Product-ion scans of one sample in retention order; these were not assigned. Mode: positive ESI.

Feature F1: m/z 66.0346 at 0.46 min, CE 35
strong (>30%): 66.0346
weak (<5%): 51.6133 56.5950 56.6385 56.9906 58.5633 63.3648 63.7010

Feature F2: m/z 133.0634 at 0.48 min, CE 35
strong (>30%): 88.0221 133.0644

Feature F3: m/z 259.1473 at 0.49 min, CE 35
strong (>30%): 114.0085 133.1012 145.9012 171.1163 173.1322 175.1118 217.1585 222.2473 222.2573 231.1743
medium (5-30%): 57.0706 66.9576 68.9247 82.0241 107.9709 117.0769 185.1320 189.1636 192.9451

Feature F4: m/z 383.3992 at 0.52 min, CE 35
strong (>30%): 193.1333 220.7556 313.1752
medium (5-30%): 75.0846 85.8939 128.9536 365.2081 378.0562

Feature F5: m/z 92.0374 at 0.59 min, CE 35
strong (>30%): 52.0190
medium (5-30%): 65.0267 83.1178 92.0371

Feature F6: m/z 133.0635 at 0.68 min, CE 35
strong (>30%): 50.1301 50.5108 63.2355 63.6425 63.8378 64.0585 66.4741 67.8441 69.1310 77.2820 79.6911 123.5970

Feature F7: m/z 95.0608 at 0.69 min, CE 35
strong (>30%): 95.0609
medium (5-30%): 53.9982 54.0346 67.0548 68.0502 72.0285 81.0338
weak (<5%): 87.0247

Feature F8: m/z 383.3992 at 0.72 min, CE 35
strong (>30%): 193.1333 217.9906
medium (5-30%): 165.1390 261.7838 263.7039 313.1752 353.1198

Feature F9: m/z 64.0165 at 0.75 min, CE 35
strong (>30%): 50.3092 53.0201 60.3782 64.0189

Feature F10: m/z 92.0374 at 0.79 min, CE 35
strong (>30%): 52.0190
medium (5-30%): 65.0267 66.0220 76.0271 82.9589 92.0375

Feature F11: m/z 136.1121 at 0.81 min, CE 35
strong (>30%): 136.1121
weak (<5%): 121.0888

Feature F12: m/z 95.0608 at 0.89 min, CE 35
strong (>30%): 95.0608
medium (5-30%): 53.9982 54.0346 67.0549 68.0502 72.0285
weak (<5%): 63.9556 75.8952 77.9927

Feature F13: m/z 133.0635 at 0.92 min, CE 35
strong (>30%): 72.0815 81.8771 87.0753 88.0220 103.0378 105.0703 127.1358

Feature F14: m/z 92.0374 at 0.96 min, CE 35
strong (>30%): 52.0190
medium (5-30%): 65.0268 66.0220 79.9548 92.0375

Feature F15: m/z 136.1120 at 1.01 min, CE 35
strong (>30%): 136.1120
weak (<5%): 121.0887

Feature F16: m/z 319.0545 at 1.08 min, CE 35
strong (>30%): 144.9930 234.0769
medium (5-30%): 112.0734 128.9537 314.1087
weak (<5%): 80.0383 81.0704 98.1042 99.9696 110.0955 165.1370 171.9373 212.1972 223.0612 226.9858 291.0068 300.3602 306.1759

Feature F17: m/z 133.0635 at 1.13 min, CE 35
strong (>30%): 57.9720 133.0639

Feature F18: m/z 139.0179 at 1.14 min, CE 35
strong (>30%): 56.9655 79.1134 88.9360 98.0969 111.0554 121.0399

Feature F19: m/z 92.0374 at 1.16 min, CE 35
strong (>30%): 52.0190
medium (5-30%): 56.9194 65.0267 92.0374

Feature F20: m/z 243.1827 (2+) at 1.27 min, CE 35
strong (>30%): 102.0917 123.1171 226.1800 243.1829 302.1960
medium (5-30%): 62.0608 81.0704 180.1747 193.1385 424.3052
weak (<5%): 68.5091 72.4992 78.4318 84.0813 95.0859 107.0858 128.1070 144.9274 163.1485 198.0503 303.1988 331.9672 397.7520 457.0283

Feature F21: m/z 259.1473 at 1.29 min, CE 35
strong (>30%): 57.0707 69.0252 75.0929 95.0862 110.0454 148.0202 171.1169 173.1332 175.1123 217.1588 231.1743
medium (5-30%): 56.9388 115.0951

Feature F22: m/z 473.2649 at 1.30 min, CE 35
strong (>30%): 59.0611
weak (<5%): 64.0910 78.9852 146.9152 172.1626 183.1277 228.8600 262.1497 349.9033 458.8824

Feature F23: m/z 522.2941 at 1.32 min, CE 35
strong (>30%): 59.0499 217.0853 217.0981 425.3112
medium (5-30%): 50.9752 79.0019 117.0911 313.7190 359.4416

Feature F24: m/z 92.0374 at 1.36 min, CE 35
strong (>30%): 52.0190
medium (5-30%): 52.0838 57.6739 63.4445 65.0267 66.8028 69.3567 72.3046 75.4639 76.6250 92.0374

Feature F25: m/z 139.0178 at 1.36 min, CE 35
strong (>30%): 56.9655 111.0560 121.0400 121.0468
medium (5-30%): 51.9927 78.9816

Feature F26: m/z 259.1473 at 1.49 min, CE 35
strong (>30%): 57.0706 97.0650 105.0705 119.0855 126.8325 129.0703 131.0857 133.1012 143.0852 145.1015 161.0964 171.1163 173.1326 175.1121 189.0912 189.1638 199.1483 201.0908 206.9581 213.1637 217.1584 217.7894 218.8963 231.1739 241.1584
medium (5-30%): 72.9295 130.0862

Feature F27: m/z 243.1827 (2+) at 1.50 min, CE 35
strong (>30%): 102.0918 123.1170 243.1833 302.1962
medium (5-30%): 62.0607 81.0705 84.0814 95.0861 180.1749 193.1390 226.1798
weak (<5%): 50.6958 57.0706 61.0780 64.2477 66.4608 79.0547 83.0861 85.0654 93.0704 103.0953 107.0858 111.6861 124.7507 126.6307 128.1071 139.0753 148.7881 153.0545 169.0857 184.1702 225.1276 226.7513 303.1996 384.4112 424.3068

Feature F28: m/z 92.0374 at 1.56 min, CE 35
strong (>30%): 52.0190
medium (5-30%): 51.0259 64.0945 65.0268 66.0220 72.8900 72.9445 76.0826 86.9844 92.0374

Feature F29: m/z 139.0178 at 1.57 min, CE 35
strong (>30%): 56.9655 68.9977 76.9049 111.0554 111.0917 121.0400 130.1560
medium (5-30%): 57.8927

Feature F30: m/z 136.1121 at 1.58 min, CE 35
strong (>30%): 136.1121
weak (<5%): 121.0888

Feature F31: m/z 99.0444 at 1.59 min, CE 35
strong (>30%): 55.0187 99.0445
weak (<5%): 57.0456 58.0659 68.0760 78.9082 82.0656 90.1073

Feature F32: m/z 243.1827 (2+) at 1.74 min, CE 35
strong (>30%): 102.0918 123.1171 216.1106 226.1803 243.1836 302.1960
medium (5-30%): 62.0609 67.0550 72.3920 81.0705 83.0864 95.0863 126.4430 133.1015 139.0761 167.0710 180.1750 183.1169 185.0806 193.1387 197.1324 225.1639 301.9969
weak (<5%): 66.5835 75.5928 75.6784 81.7579 82.6226 109.1015 110.0283 121.1015 127.0390 225.1260 258.4504 413.4728 483.5247

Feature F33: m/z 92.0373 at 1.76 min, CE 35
strong (>30%): 52.0190
medium (5-30%): 65.0267 66.9608 92.0376

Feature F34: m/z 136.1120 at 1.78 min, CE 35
strong (>30%): 136.1121
weak (<5%): 121.0888

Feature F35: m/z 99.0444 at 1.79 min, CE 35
strong (>30%): 55.0186 58.0659 99.0445
weak (<5%): 66.9456 71.0499 82.0657

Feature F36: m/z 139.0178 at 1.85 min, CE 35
strong (>30%): 56.9656 77.9651 93.0705 111.0923 121.0400

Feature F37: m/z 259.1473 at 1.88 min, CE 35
strong (>30%): 55.0188 81.0705 99.0447 105.0704 107.0859 109.0649 119.0859 121.1017 129.0703 131.0859 133.1015 145.1013 157.1014 161.1320 162.9451 171.1167 173.1328 185.1326 189.0906 189.1646 191.1074 199.1484 213.1641 217.1591 231.1745 241.1227 241.1573

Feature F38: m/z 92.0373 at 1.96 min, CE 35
strong (>30%): 52.0190 65.0269
medium (5-30%): 66.0220 66.9378 74.0608 75.9646 92.0375

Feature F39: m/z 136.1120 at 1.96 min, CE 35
strong (>30%): 136.1121
weak (<5%): 121.0888

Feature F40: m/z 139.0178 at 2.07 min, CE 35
strong (>30%): 56.9655 78.9809 97.0763 111.0556 121.0398
medium (5-30%): 80.9143 99.8789 116.0893 129.0023

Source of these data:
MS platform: Q Exactive
Time: 0 hours
Method: HILIC positive mode DDA
Material: marine particulate matter on filter
Setting: Puget Sound seawater, 8 m depth, summer
Latitude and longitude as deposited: 48.15 N, 123.01 W
Treatment: unamended control (no labelled homarine)
Project: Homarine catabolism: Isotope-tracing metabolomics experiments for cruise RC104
